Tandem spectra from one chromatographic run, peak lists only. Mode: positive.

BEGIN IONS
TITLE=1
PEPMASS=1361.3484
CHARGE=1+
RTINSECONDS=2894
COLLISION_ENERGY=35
1298.598 100
END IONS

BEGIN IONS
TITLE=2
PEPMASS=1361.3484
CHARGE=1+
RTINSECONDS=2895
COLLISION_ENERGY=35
1285.904 100
681.123 91
END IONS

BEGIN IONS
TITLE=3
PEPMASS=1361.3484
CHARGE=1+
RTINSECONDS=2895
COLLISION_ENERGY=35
948.015 100
1024.219 91
844.976 86
1327.946 84
1329.589 59
END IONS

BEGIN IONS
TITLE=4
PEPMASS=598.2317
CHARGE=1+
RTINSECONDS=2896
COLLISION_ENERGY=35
434.236 100
416.255 30
252.216 17
270.165 13
452.258 12
END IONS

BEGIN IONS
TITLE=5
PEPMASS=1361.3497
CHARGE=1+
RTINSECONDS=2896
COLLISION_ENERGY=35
1217.577 100
1199.692 69
474.083 37
END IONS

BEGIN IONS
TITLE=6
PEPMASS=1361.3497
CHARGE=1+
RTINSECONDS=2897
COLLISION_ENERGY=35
1098.388 100
1233.212 95
682.272 93
END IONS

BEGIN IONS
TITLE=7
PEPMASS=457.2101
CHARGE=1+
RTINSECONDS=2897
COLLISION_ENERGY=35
439.122 100
305.197 32
413.341 28
208.979 13
410.875 13
397.280 12
371.157 12
409.021 10
421.075 10
410.243 9
295.162 7
442.231 7
425.042 6
190.786 6
357.010 4
END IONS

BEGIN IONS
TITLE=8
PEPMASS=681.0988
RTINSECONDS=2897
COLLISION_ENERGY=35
301.137 100
549.134 47
286.192 9
595.204 7
463.201 5
505.190 4
END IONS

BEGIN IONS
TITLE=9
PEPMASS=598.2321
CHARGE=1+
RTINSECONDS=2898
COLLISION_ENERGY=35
434.245 100
416.310 30
252.256 21
270.152 12
452.272 11
END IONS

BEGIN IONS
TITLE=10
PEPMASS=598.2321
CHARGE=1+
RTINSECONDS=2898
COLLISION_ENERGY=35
434.277 100
416.289 27
252.188 18
435.277 15
270.224 12
452.263 11
417.293 5
END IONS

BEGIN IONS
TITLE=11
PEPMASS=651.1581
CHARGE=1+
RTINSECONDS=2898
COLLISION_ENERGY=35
271.152 100
519.194 70
565.136 7
433.192 5
END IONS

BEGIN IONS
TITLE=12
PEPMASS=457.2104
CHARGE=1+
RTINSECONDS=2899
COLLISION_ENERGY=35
439.304 100
305.220 48
295.180 21
209.016 20
191.101 20
421.035 13
413.290 10
380.654 9
385.225 9
338.657 8
395.386 8
342.172 8
137.058 5
END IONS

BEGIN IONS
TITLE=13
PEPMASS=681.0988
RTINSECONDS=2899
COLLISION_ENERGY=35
301.104 100
549.177 49
286.159 10
595.141 8
463.144 6
505.177 4
END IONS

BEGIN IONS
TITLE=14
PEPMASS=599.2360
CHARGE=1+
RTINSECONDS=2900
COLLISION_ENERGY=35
434.283 100
416.289 27
252.172 20
435.275 18
452.246 12
270.214 11
417.306 7
END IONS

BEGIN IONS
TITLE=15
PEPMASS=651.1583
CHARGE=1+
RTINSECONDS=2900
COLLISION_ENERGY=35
271.151 100
519.165 70
565.099 7
433.170 5
END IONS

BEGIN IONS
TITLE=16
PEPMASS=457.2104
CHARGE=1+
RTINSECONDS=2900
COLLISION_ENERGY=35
439.137 100
191.097 29
413.312 21
421.172 21
209.179 19
371.273 9
397.269 6
305.203 6
295.244 4
END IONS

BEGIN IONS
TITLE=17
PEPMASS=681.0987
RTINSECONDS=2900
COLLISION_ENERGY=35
301.121 100
549.138 47
286.162 10
595.139 7
463.192 5
505.150 4
END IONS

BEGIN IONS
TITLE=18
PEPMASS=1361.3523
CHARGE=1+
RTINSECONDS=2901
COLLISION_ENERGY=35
1230.490 100
END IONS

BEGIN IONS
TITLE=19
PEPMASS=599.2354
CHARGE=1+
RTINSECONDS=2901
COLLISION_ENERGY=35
434.304 100
416.345 28
252.212 21
435.227 16
452.279 12
270.245 11
417.333 4
END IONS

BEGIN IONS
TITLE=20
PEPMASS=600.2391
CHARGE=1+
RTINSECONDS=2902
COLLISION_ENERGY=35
436.253 100
435.243 86
434.239 37
454.384 25
417.307 25
418.234 24
453.316 23
252.096 19
253.203 19
556.438 15
416.235 15
457.279 9
271.293 9
452.407 8
254.195 8
270.250 8
538.411 6
456.240 5
272.259 4
END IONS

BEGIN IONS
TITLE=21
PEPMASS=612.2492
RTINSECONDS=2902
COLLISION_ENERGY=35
448.306 100
430.301 12
568.354 9
466.433 4
END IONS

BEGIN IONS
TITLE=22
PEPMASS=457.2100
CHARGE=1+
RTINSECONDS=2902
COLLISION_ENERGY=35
440.188 100
421.712 7
306.001 7
283.108 7
298.071 6
283.974 5
414.279 5
436.344 5
209.198 5
422.395 4
END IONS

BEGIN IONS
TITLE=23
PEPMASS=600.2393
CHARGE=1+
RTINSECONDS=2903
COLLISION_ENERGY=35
435.253 100
434.309 42
417.262 27
436.254 21
252.134 16
453.287 15
253.143 13
416.244 10
270.188 8
452.286 7
271.222 7
555.331 7
418.375 6
456.210 6
454.264 4
END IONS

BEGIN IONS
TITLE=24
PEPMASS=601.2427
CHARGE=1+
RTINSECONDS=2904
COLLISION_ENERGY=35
436.252 100
437.308 75
435.267 58
418.237 28
252.275 24
434.287 23
419.331 20
454.375 17
253.192 15
417.388 14
455.342 14
271.251 12
254.209 10
272.268 8
458.293 8
557.442 8
270.143 8
556.441 7
453.333 6
END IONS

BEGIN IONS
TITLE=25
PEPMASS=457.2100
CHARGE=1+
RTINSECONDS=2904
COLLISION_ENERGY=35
440.321 100
192.214 21
422.448 18
410.412 9
356.367 9
394.351 7
395.312 6
147.144 5
385.191 4
378.295 4
END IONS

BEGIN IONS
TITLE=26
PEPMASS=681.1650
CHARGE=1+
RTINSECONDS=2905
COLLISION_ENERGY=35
301.135 100
549.195 52
286.136 9
595.088 7
463.086 6
505.218 4
END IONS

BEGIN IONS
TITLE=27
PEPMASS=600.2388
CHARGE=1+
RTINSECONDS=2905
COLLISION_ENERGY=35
435.254 100
436.285 47
434.279 44
417.256 25
453.278 24
252.128 19
454.371 17
253.114 14
418.365 13
452.294 10
456.197 10
416.192 10
270.202 8
555.363 7
271.220 7
457.334 7
556.417 5
END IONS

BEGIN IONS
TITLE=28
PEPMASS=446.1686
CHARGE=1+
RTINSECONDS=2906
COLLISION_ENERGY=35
205.092 100
393.042 80
247.042 68
180.991 64
289.146 58
375.089 23
428.839 15
189.032 13
271.206 12
266.045 9
248.015 9
153.026 8
223.044 8
411.082 6
145.036 5
231.042 4
END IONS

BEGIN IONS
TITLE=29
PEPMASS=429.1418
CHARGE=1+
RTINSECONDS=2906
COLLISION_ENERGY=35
411.211 100
385.372 48
420.285 36
371.280 29
355.984 13
302.863 12
185.195 11
326.914 11
341.288 10
306.887 9
357.241 8
END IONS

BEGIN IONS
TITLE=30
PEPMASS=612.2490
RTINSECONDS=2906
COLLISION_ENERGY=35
448.275 100
430.300 14
466.364 8
568.302 6
455.173 4
END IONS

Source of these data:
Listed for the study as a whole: Petroselinum crispum, blank sample
Mass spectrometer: LTQ-FT (Thermo Fisher Scientific)
Run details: tissue: shoot; organism: Petroselinum crispum; cultivar: Paramount; treatment: cultivation shelf grown
Title: LC-MS analysis of parsley
Repository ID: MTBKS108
